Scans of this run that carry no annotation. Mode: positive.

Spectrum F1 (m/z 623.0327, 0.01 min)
{623.0328, 100}, {558.0171, 30}, {541.0088, 13}, {540.0074, 93}, {478.9877, 5}, {477.9917, 26}
{475.9917, 15}, {457.9836, 7}, {455.9883, 15}, {415.9744, 13}, {413.9762, 10}, {393.9709, 22}
{353.9589, 6}, {351.9611, 9}, {331.9547, 11}, {291.9393, 6}, {289.9409, 6}, {269.9366, 5}

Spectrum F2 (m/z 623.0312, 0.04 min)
{623.0312, 100}, {559.0189, 4}, {558.0173, 32}, {541.0083, 12}, {540.0044, 94}, {477.9887, 37}
{475.9956, 21}, {457.9788, 6}, {455.9872, 15}, {415.9706, 11}, {413.9763, 10}, {395.9675, 4}
{393.9710, 17}, {351.9596, 5}, {331.9542, 9}, {311.9500, 4}, {289.9441, 7}, {125.9922, 4}

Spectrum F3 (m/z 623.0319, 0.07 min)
{623.0325, 100}, {558.0181, 30}, {541.0071, 9}, {540.0059, 77}, {478.9940, 4}, {477.9895, 33}
{475.9936, 20}, {457.9841, 5}, {455.9882, 17}, {415.9717, 11}, {413.9775, 10}, {395.9676, 4}
{393.9703, 14}, {353.9587, 7}, {351.9606, 6}, {331.9559, 10}, {289.9455, 5}, {267.9409, 4}

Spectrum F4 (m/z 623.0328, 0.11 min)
{623.0336, 100}, {559.0232, 4}, {558.0162, 34}, {541.0119, 10}, {540.0072, 85}, {478.9920, 5}
{477.9893, 37}, {475.9944, 19}, {457.9858, 6}, {455.9886, 17}, {415.9738, 10}, {413.9785, 13}
{393.9716, 19}, {351.9637, 6}, {331.9547, 10}, {289.9448, 4}, {287.9489, 4}, {269.9371, 4}

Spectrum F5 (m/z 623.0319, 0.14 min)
{623.0331, 100}, {558.0176, 29}, {541.0103, 13}, {540.0057, 74}, {478.9881, 5}, {477.9909, 26}
{475.9948, 16}, {457.9874, 6}, {455.9887, 16}, {415.9734, 12}, {413.9769, 10}, {393.9698, 12}
{351.9617, 8}, {331.9557, 7}, {289.9437, 6}

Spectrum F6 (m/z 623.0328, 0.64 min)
{623.0336, 100}, {559.0169, 4}, {558.0168, 25}, {541.0085, 10}, {540.0056, 88}, {478.9892, 6}
{477.9901, 33}, {475.9949, 14}, {457.9811, 4}, {455.9885, 14}, {415.9696, 9}, {413.9774, 8}
{395.9655, 4}, {393.9731, 17}, {353.9554, 4}, {351.9633, 7}, {331.9553, 8}, {289.9432, 6}

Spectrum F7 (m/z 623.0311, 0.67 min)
{623.0328, 100}, {558.0170, 28}, {541.0073, 10}, {540.0067, 88}, {477.9903, 30}, {475.9958, 22}
{457.9856, 4}, {455.9865, 16}, {415.9736, 17}, {413.9765, 10}, {393.9688, 17}, {353.9541, 4}
{352.9471, 4}, {351.9597, 7}, {331.9536, 6}, {329.9566, 4}, {291.9414, 4}, {289.9426, 7}

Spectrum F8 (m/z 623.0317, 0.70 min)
{623.0326, 100}, {558.0183, 28}, {541.0081, 12}, {540.0061, 80}, {477.9894, 35}, {475.9957, 17}
{457.9846, 4}, {455.9870, 16}, {415.9734, 10}, {413.9756, 11}, {393.9713, 17}, {351.9577, 6}
{331.9530, 12}, {289.9461, 6}, {287.9504, 5}, {274.9336, 4}

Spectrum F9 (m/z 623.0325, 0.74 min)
{623.0331, 100}, {558.0153, 27}, {541.0089, 11}, {540.0060, 82}, {477.9905, 36}, {475.9962, 16}
{455.9846, 18}, {415.9720, 12}, {413.9797, 10}, {395.9704, 5}, {393.9717, 16}, {373.9661, 5}
{353.9568, 6}, {351.9596, 4}, {331.9542, 9}, {291.9404, 5}, {289.9442, 5}, {269.9400, 4}

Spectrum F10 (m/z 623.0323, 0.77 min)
{623.0330, 100}, {559.0178, 3}, {558.0156, 23}, {541.0095, 7}, {540.0062, 75}, {478.9910, 4}
{477.9880, 21}, {475.9937, 15}, {457.9811, 4}, {455.9868, 15}, {415.9726, 9}, {413.9787, 10}
{393.9724, 17}, {353.9558, 4}, {351.9626, 9}, {331.9557, 5}, {287.9504, 4}, {269.9359, 5}

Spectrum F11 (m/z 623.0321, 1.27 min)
{623.0320, 100}, {558.0159, 27}, {541.0063, 8}, {540.0068, 80}, {478.9847, 5}, {477.9893, 35}
{475.9946, 19}, {457.9814, 5}, {455.9875, 17}, {415.9706, 10}, {413.9756, 10}, {393.9713, 18}
{351.9622, 6}, {333.9493, 6}, {331.9559, 7}, {309.9495, 4}, {287.9497, 4}, {248.9792, 4}

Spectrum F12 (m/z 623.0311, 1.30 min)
{623.0314, 100}, {558.0189, 30}, {541.0113, 11}, {540.0064, 93}, {494.0042, 4}, {478.9940, 5}
{477.9898, 35}, {475.9921, 14}, {457.9820, 6}, {455.9888, 13}, {415.9718, 10}, {413.9781, 13}
{393.9700, 18}, {351.9572, 6}, {333.9479, 4}, {331.9541, 10}, {291.9350, 4}, {289.9448, 6}

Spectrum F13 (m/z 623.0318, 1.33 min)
{623.0324, 100}, {558.0169, 26}, {541.0083, 8}, {540.0055, 81}, {477.9912, 27}, {475.9926, 18}
{457.9844, 5}, {455.9892, 17}, {415.9736, 11}, {413.9776, 9}, {395.9647, 4}, {393.9713, 19}
{353.9586, 5}, {351.9607, 5}, {331.9516, 7}, {290.9263, 4}, {287.9485, 5}, {125.9898, 4}

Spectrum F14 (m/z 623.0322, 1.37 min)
{623.0323, 100}, {558.0161, 26}, {541.0061, 9}, {540.0065, 78}, {478.9869, 4}, {477.9892, 29}
{475.9950, 16}, {455.9890, 16}, {415.9728, 10}, {413.9763, 9}, {393.9714, 12}, {353.9554, 5}
{351.9645, 6}, {331.9559, 10}, {125.9917, 4}

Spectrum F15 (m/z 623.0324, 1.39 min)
{623.0309, 100}, {558.0168, 26}, {541.0110, 13}, {540.0054, 84}, {477.9886, 32}, {475.9925, 22}
{457.9831, 4}, {455.9869, 19}, {415.9729, 15}, {413.9798, 13}, {395.9661, 4}, {393.9724, 23}
{351.9633, 8}, {333.9519, 4}, {331.9559, 14}, {291.9355, 4}, {290.9304, 4}, {289.9415, 5}

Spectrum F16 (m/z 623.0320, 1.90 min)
{623.0316, 100}, {558.0159, 29}, {541.0077, 11}, {540.0075, 78}, {478.9832, 4}, {477.9886, 36}
{475.9951, 18}, {457.9844, 4}, {455.9875, 15}, {415.9770, 9}, {413.9786, 12}, {395.9679, 5}
{393.9730, 15}, {351.9590, 8}, {333.9497, 6}, {331.9533, 8}, {291.9390, 4}, {289.9446, 7}

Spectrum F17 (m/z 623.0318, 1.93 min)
{623.0336, 100}, {559.0239, 4}, {558.0168, 27}, {541.0098, 10}, {540.0057, 76}, {477.9899, 24}
{475.9937, 17}, {457.9818, 5}, {455.9891, 10}, {415.9739, 9}, {413.9782, 12}, {395.9616, 4}
{393.9707, 17}, {353.9567, 4}, {351.9594, 5}, {331.9540, 9}, {290.9283, 4}, {289.9441, 7}

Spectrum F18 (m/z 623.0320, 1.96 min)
{623.0317, 100}, {559.0219, 5}, {558.0172, 31}, {541.0094, 13}, {540.0059, 100}, {478.9934, 5}
{477.9884, 35}, {475.9938, 21}, {457.9814, 6}, {455.9886, 14}, {415.9741, 11}, {413.9806, 14}
{393.9710, 19}, {373.9653, 5}, {351.9612, 12}, {331.9560, 11}, {287.9522, 5}, {269.9369, 7}

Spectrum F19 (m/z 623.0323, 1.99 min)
{623.0300, 100}, {559.0204, 5}, {558.0157, 31}, {541.0092, 9}, {540.0060, 81}, {478.9936, 4}
{477.9897, 29}, {475.9929, 20}, {457.9848, 5}, {455.9879, 13}, {415.9727, 9}, {413.9758, 10}
{395.9677, 5}, {393.9706, 18}, {373.9681, 5}, {351.9587, 5}, {331.9539, 9}, {289.9436, 5}

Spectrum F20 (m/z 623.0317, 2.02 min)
{623.0312, 100}, {559.0226, 4}, {558.0151, 23}, {541.0052, 8}, {540.0063, 70}, {477.9907, 26}
{475.9939, 17}, {455.9878, 15}, {415.9705, 5}, {413.9801, 10}, {395.9652, 4}, {393.9708, 18}
{353.9534, 6}, {351.9606, 7}, {331.9550, 8}, {311.9508, 3}, {289.9434, 4}, {287.9482, 4}

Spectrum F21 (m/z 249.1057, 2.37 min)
{249.1027, 100}, {235.0844, 3}, {234.0790, 20}, {233.0664, 2}, {221.1161, 2}, {207.0712, 2}
{205.0755, 2}, {194.0987, 2}, {193.0819, 3}, {191.0695, 2}, {190.9579, 2}, {190.0635, 2}
{166.0736, 3}, {165.0709, 5}, {121.1005, 2}

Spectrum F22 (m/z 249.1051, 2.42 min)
{249.1028, 100}, {234.0767, 27}, {206.0671, 4}, {194.0988, 6}, {139.1082, 5}, {133.1017, 5}
{123.0787, 6}, {106.0886, 10}

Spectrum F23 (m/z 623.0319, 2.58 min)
{623.0320, 100}, {559.0172, 4}, {558.0157, 22}, {541.0062, 7}, {540.0057, 84}, {477.9893, 24}
{475.9929, 18}, {457.9826, 5}, {455.9882, 14}, {415.9757, 15}, {413.9764, 12}, {395.9699, 4}
{393.9712, 21}, {351.9616, 8}, {331.9582, 8}, {329.9603, 4}, {287.9471, 4}, {227.0906, 4}

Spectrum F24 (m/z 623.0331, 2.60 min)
{623.0311, 100}, {558.0206, 23}, {541.0092, 9}, {540.0052, 75}, {477.9896, 25}, {475.9933, 19}
{457.9854, 5}, {455.9871, 13}, {415.9706, 10}, {413.9790, 11}, {393.9708, 15}, {353.1629, 4}
{351.9633, 6}, {331.9534, 5}, {329.9599, 4}, {291.9396, 4}, {285.9541, 3}

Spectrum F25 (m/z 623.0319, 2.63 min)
{623.0327, 100}, {558.0167, 23}, {541.0089, 7}, {540.0052, 80}, {478.9904, 5}, {477.9896, 29}
{475.9961, 19}, {457.9858, 5}, {455.9863, 15}, {415.9729, 11}, {413.9796, 10}, {393.9725, 17}
{353.9582, 4}, {353.1612, 5}, {351.9601, 6}, {333.9508, 6}, {331.9548, 7}, {289.9447, 6}

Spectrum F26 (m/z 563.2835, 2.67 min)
{341.1585, 4}, {339.1440, 3}, {338.1104, 4}, {337.1627, 4}, {337.1069, 9}, {309.1297, 4}
{307.1134, 4}, {295.1525, 14}, {295.1191, 9}, {294.1420, 14}, {293.1366, 100}, {291.1230, 3}
{279.1229, 4}, {277.1038, 3}, {213.1255, 3}, {209.0786, 4}, {191.1058, 3}, {155.0336, 13}

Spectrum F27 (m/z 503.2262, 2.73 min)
{301.1843, 14}, {300.1802, 58}, {299.1772, 100}, {295.1124, 9}, {293.1412, 6}, {279.1530, 6}
{279.1217, 8}, {267.1318, 6}, {261.1116, 6}, {251.1265, 5}, {247.0900, 9}, {245.0802, 6}
{211.1379, 5}, {209.1177, 5}, {196.1178, 5}

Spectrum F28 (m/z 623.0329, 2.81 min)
{623.0318, 100}, {559.0149, 4}, {558.0182, 26}, {541.0030, 6}, {540.0074, 70}, {478.9924, 5}
{477.9886, 29}, {475.9955, 15}, {455.9901, 13}, {415.9716, 8}, {413.9773, 7}, {395.9718, 4}
{393.9709, 18}, {351.9602, 6}, {331.9527, 10}, {292.9229, 4}, {289.9446, 4}, {269.9387, 4}

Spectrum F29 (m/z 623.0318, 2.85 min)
{623.0315, 100}, {558.0160, 34}, {541.0061, 7}, {540.0059, 94}, {477.9909, 34}, {475.9961, 16}
{455.9888, 11}, {415.9726, 14}, {413.9762, 13}, {393.9717, 14}, {353.1566, 7}, {351.9613, 8}
{331.9557, 10}, {329.9597, 7}, {291.9394, 4}, {290.9263, 5}, {289.9437, 5}, {269.9402, 4}

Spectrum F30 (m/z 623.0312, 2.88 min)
{623.0323, 100}, {558.0170, 29}, {541.0063, 8}, {540.0065, 80}, {477.9906, 26}, {475.9965, 18}
{457.9824, 6}, {455.9891, 13}, {415.9751, 7}, {413.9772, 9}, {393.9686, 13}, {353.1605, 4}
{351.9592, 6}, {331.9555, 9}, {329.9560, 5}, {293.1369, 5}, {279.1581, 4}, {125.9913, 4}

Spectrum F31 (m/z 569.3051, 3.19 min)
{337.1646, 5}, {329.1591, 5}, {327.1389, 5}, {325.1602, 10}, {309.1686, 6}, {309.1344, 5}
{297.1497, 25}, {296.1484, 100}, {295.1551, 14}, {295.1164, 8}, {267.1186, 9}, {254.1767, 7}
{253.1332, 5}, {209.0791, 8}, {195.1000, 7}, {182.0796, 27}, {138.0589, 5}, {113.0353, 6}

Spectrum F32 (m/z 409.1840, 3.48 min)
{409.1839, 73}, {407.2027, 83}, {329.1037, 79}, {311.0943, 100}, {309.1261, 60}, {293.0869, 66}
{279.1532, 55}, {263.0737, 83}, {237.1118, 63}, {209.0778, 90}, {193.0847, 50}, {139.0748, 75}
{133.1020, 55}, {123.0799, 56}, {113.0620, 51}, {107.0869, 57}, {105.0710, 67}, {91.0565, 95}

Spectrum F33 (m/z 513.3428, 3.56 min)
{281.1743, 6}, {280.1621, 5}, {279.1565, 29}, {277.1420, 22}, {273.1109, 4}, {260.1352, 13}
{259.1315, 100}, {219.1411, 5}, {203.1428, 4}, {201.1283, 5}, {185.1323, 5}, {181.0851, 5}
{147.1178, 5}, {131.0861, 5}, {131.0454, 4}, {121.1021, 6}, {119.0873, 4}, {105.0710, 5}

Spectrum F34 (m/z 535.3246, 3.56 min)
{533.2582, 21}, {297.1309, 25}, {295.1467, 20}, {295.1262, 14}, {293.1377, 14}, {281.1722, 73}
{280.1594, 24}, {279.1578, 100}, {278.1460, 28}, {277.1406, 80}, {273.1092, 19}, {251.1276, 15}
{219.1392, 21}, {201.1283, 22}, {173.1311, 16}, {145.0653, 44}, {123.0431, 19}, {117.0704, 31}

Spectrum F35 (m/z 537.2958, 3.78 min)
{537.2973, 100}, {535.3127, 5}, {535.2489, 4}, {477.2733, 6}, {459.2680, 5}, {355.1708, 4}
{303.1721, 4}, {296.1466, 4}, {295.1471, 17}, {253.1390, 5}, {253.1019, 4}, {252.1034, 13}
{243.1497, 13}, {238.1268, 4}, {210.0934, 3}, {209.0771, 4}, {200.1080, 5}, {156.1019, 12}

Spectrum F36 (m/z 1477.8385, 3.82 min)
{741.4385, 12}, {740.4315, 50}, {739.4270, 100}, {723.4175, 6}, {722.4191, 21}, {721.4164, 39}
{664.3882, 5}, {663.3801, 6}, {594.3804, 4}, {580.3233, 9}, {579.3199, 20}, {414.3131, 5}
{395.2954, 7}, {272.2106, 7}, {271.2071, 12}, {253.1990, 11}, {147.0654, 13}, {129.0561, 6}

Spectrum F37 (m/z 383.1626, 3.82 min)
{383.1623, 22}, {366.1559, 2}, {365.1509, 7}, {347.1389, 5}, {323.1390, 2}, {255.1209, 2}
{227.1273, 2}, {226.1244, 11}, {215.1323, 2}, {210.0930, 2}, {202.0865, 3}, {185.0800, 17}
{184.0766, 100}, {183.0841, 6}, {182.0817, 46}, {158.0961, 3}, {140.0712, 8}, {125.0245, 2}

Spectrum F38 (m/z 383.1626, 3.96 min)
{366.1488, 3}, {365.1510, 13}, {348.1446, 3}, {347.1389, 11}, {323.1411, 8}, {255.1204, 3}
{226.1227, 7}, {210.0915, 4}, {185.0799, 17}, {184.0766, 100}, {183.0850, 8}, {182.0825, 76}
{169.0515, 3}, {140.0706, 14}, {140.0361, 3}, {125.0228, 5}, {121.0645, 3}, {98.0618, 3}

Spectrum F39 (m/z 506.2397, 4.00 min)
{506.2420, 3}, {346.1921, 3}, {345.1902, 8}, {344.1877, 25}, {326.1766, 9}, {324.1094, 6}
{299.1857, 4}, {298.1818, 15}, {267.1154, 3}, {230.0835, 13}, {202.0872, 17}, {194.0834, 3}
{189.1262, 3}, {163.0579, 10}, {162.0558, 100}, {161.0974, 3}, {120.0458, 7}, {85.0273, 3}

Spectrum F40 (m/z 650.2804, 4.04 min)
{650.2812, 17}, {468.1522, 5}, {450.1435, 5}, {345.1890, 15}, {344.1873, 74}, {326.1776, 20}
{308.1652, 5}, {298.1813, 14}, {248.0938, 4}, {230.0830, 11}, {202.0873, 8}, {194.0839, 7}
{180.0660, 13}, {163.0600, 13}, {162.0555, 100}, {145.0505, 5}, {127.0397, 14}, {120.0439, 5}

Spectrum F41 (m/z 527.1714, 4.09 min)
{491.1507, 13}, {447.1426, 15}, {445.1456, 25}, {379.0437, 12}, {377.0467, 22}, {365.0471, 13}
{351.0483, 26}, {349.0508, 48}, {337.0510, 21}, {311.0176, 58}, {310.0219, 16}, {309.0200, 100}
{299.0170, 41}, {297.0203, 73}, {267.0091, 13}, {209.0713, 19}, {200.0718, 14}, {197.0717, 22}

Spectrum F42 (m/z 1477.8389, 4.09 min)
{741.4350, 13}, {740.4285, 44}, {739.4273, 100}, {723.4175, 6}, {722.4192, 24}, {721.4156, 52}
{663.3711, 7}, {594.3733, 5}, {593.3652, 6}, {580.3151, 5}, {579.3168, 16}, {431.3191, 5}
{413.3058, 5}, {395.2986, 5}, {271.2049, 6}, {253.1962, 14}, {147.0646, 12}, {129.0545, 10}

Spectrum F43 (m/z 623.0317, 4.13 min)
{623.0321, 100}, {559.0202, 4}, {558.0159, 21}, {541.0059, 9}, {540.0051, 74}, {478.9889, 5}
{477.9890, 32}, {475.9939, 16}, {457.9862, 6}, {455.9873, 15}, {415.9722, 9}, {413.9749, 8}
{393.9709, 14}, {351.9629, 4}, {331.9559, 6}, {291.9408, 3}, {289.9434, 7}, {209.0797, 5}

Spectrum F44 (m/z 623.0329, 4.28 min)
{623.0341, 100}, {558.0151, 22}, {541.0059, 10}, {540.0053, 91}, {477.9899, 38}, {475.9958, 19}
{457.9792, 7}, {455.9886, 16}, {415.9709, 10}, {413.9784, 9}, {393.9720, 17}, {353.9549, 4}
{351.9613, 11}, {331.9540, 11}, {289.9483, 6}, {123.0438, 4}

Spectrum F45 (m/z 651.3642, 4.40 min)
{651.3643, 90}, {634.3549, 33}, {633.3535, 79}, {615.3477, 24}, {597.3383, 19}, {569.3384, 34}
{451.2232, 100}, {433.2149, 54}, {421.2123, 82}, {399.2295, 27}, {340.1913, 28}, {337.1216, 31}
{269.0915, 37}, {251.0820, 19}, {243.1143, 20}, {239.0846, 20}, {227.0830, 31}, {217.0970, 23}

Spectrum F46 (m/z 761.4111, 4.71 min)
{761.4111, 48}, {581.3455, 21}, {580.3374, 39}, {481.2712, 60}, {454.2789, 25}, {453.2742, 66}
{382.2023, 26}, {372.2309, 32}, {354.2068, 93}, {336.1974, 42}, {300.1416, 23}, {299.1401, 100}
{281.1508, 28}, {273.1602, 62}, {271.1446, 66}, {247.1458, 31}, {245.1666, 38}, {190.0863, 25}

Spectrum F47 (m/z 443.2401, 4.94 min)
{443.2406, 19}, {441.2200, 4}, {401.2258, 5}, {400.2183, 21}, {399.2158, 100}, {255.1216, 3}
{237.1108, 8}, {197.0781, 4}, {193.0914, 4}, {164.0791, 3}, {139.0753, 5}, {137.0961, 3}
{137.0596, 3}, {123.0809, 4}, {123.0431, 8}, {121.1027, 3}, {121.0647, 3}, {107.0844, 3}

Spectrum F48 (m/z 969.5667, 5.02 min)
{909.5222, 16}, {908.5208, 31}, {823.4670, 15}, {776.4562, 11}, {775.4549, 43}, {774.4515, 100}
{725.4027, 13}, {724.3975, 42}, {639.3487, 9}, {623.3530, 10}, {513.2851, 21}, {512.2935, 15}
{511.2886, 49}, {495.2915, 14}, {426.2363, 31}, {367.2336, 17}, {341.1844, 12}, {282.1815, 20}

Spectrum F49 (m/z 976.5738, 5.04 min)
{923.5320, 23}, {922.5351, 48}, {837.4832, 15}, {796.4321, 17}, {775.4540, 47}, {774.4523, 100}
{725.3990, 21}, {724.3998, 60}, {513.2846, 30}, {512.2906, 17}, {511.2879, 76}, {491.3029, 18}
{426.2353, 38}, {367.2320, 16}, {282.1838, 28}, {269.1765, 16}, {267.1585, 21}, {235.1340, 16}

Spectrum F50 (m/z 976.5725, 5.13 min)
{923.5376, 16}, {922.5341, 37}, {837.4816, 15}, {776.4545, 11}, {775.4532, 43}, {774.4502, 100}
{738.4147, 10}, {725.4001, 13}, {724.3990, 32}, {623.3502, 9}, {525.3036, 12}, {512.2904, 9}
{511.2878, 34}, {495.2927, 13}, {426.2357, 20}, {367.2343, 14}, {341.1829, 8}, {282.1826, 14}

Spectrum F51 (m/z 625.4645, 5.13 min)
{625.4646, 100}, {623.0320, 4}, {622.0283, 12}, {609.4578, 1}, {608.4597, 5}, {607.4540, 13}
{558.0155, 1}, {541.0115, 1}, {540.0046, 2}, {477.9906, 1}, {343.2346, 1}, {342.2342, 4}
{341.2307, 23}, {325.2298, 1}, {324.2237, 2}, {323.2205, 9}, {307.2251, 2}, {279.2313, 1}

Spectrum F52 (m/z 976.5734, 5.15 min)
{923.5377, 17}, {922.5344, 36}, {837.4817, 14}, {776.4576, 12}, {775.4533, 44}, {774.4503, 100}
{739.4171, 11}, {738.4154, 27}, {724.3989, 15}, {623.3521, 10}, {526.3066, 10}, {525.3030, 34}
{511.2878, 17}, {495.2931, 13}, {440.2509, 21}, {426.2346, 11}, {367.2343, 18}, {282.1821, 16}

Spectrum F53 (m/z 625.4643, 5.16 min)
{625.4662, 10}, {623.4505, 5}, {623.0308, 30}, {622.0297, 100}, {558.0176, 4}, {541.0080, 3}
{540.0057, 13}, {477.9852, 6}, {475.9922, 3}, {455.9892, 2}, {415.9689, 3}, {413.9730, 3}
{393.9744, 3}, {341.2341, 3}, {339.2126, 3}, {329.1552, 5}, {197.0810, 3}, {137.0574, 3}

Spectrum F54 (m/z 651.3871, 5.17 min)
{623.3538, 17}, {525.3003, 30}, {495.2857, 20}, {440.2512, 53}, {384.2281, 16}, {367.2375, 37}
{357.1519, 17}, {356.1993, 24}, {355.2000, 60}, {341.1801, 19}, {299.1715, 27}, {285.1624, 16}
{284.1615, 100}, {282.1805, 92}, {256.1656, 27}, {214.1189, 21}, {199.1082, 37}, {197.1302, 38}

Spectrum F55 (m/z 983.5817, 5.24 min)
{923.5376, 21}, {922.5332, 39}, {837.4812, 18}, {790.4732, 13}, {789.4687, 46}, {788.4660, 100}
{739.4178, 14}, {738.4154, 34}, {724.3977, 12}, {526.3073, 11}, {525.3036, 44}, {511.2882, 15}
{509.3091, 16}, {440.2511, 29}, {426.2360, 9}, {381.2507, 24}, {355.1977, 12}, {282.1819, 27}

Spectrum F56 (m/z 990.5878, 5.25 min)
{937.5523, 32}, {936.5515, 68}, {851.4993, 26}, {810.4446, 33}, {797.4329, 34}, {796.4342, 78}
{789.4711, 48}, {788.4669, 95}, {775.4578, 18}, {774.4503, 32}, {739.4167, 35}, {738.4141, 81}
{526.3039, 30}, {525.3046, 100}, {440.2505, 60}, {355.1989, 29}, {284.1617, 18}, {282.1814, 20}

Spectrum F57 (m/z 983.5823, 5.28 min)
{937.5538, 17}, {936.5500, 36}, {852.5026, 6}, {851.4965, 14}, {776.4567, 12}, {775.4536, 43}
{774.4507, 100}, {739.4175, 16}, {738.4147, 40}, {623.3538, 7}, {526.3060, 14}, {525.3040, 48}
{495.2926, 12}, {441.2556, 7}, {440.2515, 31}, {367.2352, 17}, {355.1997, 14}, {282.1825, 14}

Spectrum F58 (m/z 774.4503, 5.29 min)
{774.4481, 70}, {623.3604, 12}, {495.2932, 23}, {408.2282, 10}, {391.2025, 8}, {390.2163, 8}
{368.2422, 13}, {367.2353, 60}, {299.1751, 9}, {283.1851, 15}, {282.1825, 100}, {263.1418, 9}
{214.1175, 9}, {197.1302, 46}, {197.0775, 12}, {169.1329, 16}, {137.0560, 8}, {123.0430, 14}

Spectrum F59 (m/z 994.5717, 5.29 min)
{938.5411, 7}, {937.5505, 16}, {936.5482, 33}, {851.4934, 12}, {798.4355, 9}, {797.4368, 39}
{796.4319, 100}, {775.4545, 8}, {774.4498, 16}, {739.4181, 29}, {738.4109, 45}, {526.3085, 20}
{525.3026, 49}, {441.2539, 9}, {440.2511, 40}, {355.1969, 18}, {284.1605, 14}, {282.1861, 7}

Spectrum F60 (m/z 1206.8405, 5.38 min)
{1206.8395, 100}, {1134.7878, 1}, {1132.7754, 1}, {1131.7819, 1}, {989.6591, 2}, {904.6110, 1}
{834.5809, 1}, {833.5746, 1}, {722.4982, 1}, {721.4911, 3}, {720.4904, 7}, {636.4495, 2}
{635.4390, 8}, {551.3926, 2}, {550.3813, 4}, {479.3463, 1}, {267.2138, 1}, {266.2126, 3}

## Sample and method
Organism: Acrodontium salmoneum
Acquired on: impact HD
Preparation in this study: Fungi grown on Cheerios-based solid medium, extracted, and analysed by LC-MS/MS on a Bruker impact HD QTOF.
Medium: Cheerios-based medium
Material: fungal culture extract
Title: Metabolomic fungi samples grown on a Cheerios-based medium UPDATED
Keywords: Metabolomic, fungi, Microbes, Cheerios
Accession: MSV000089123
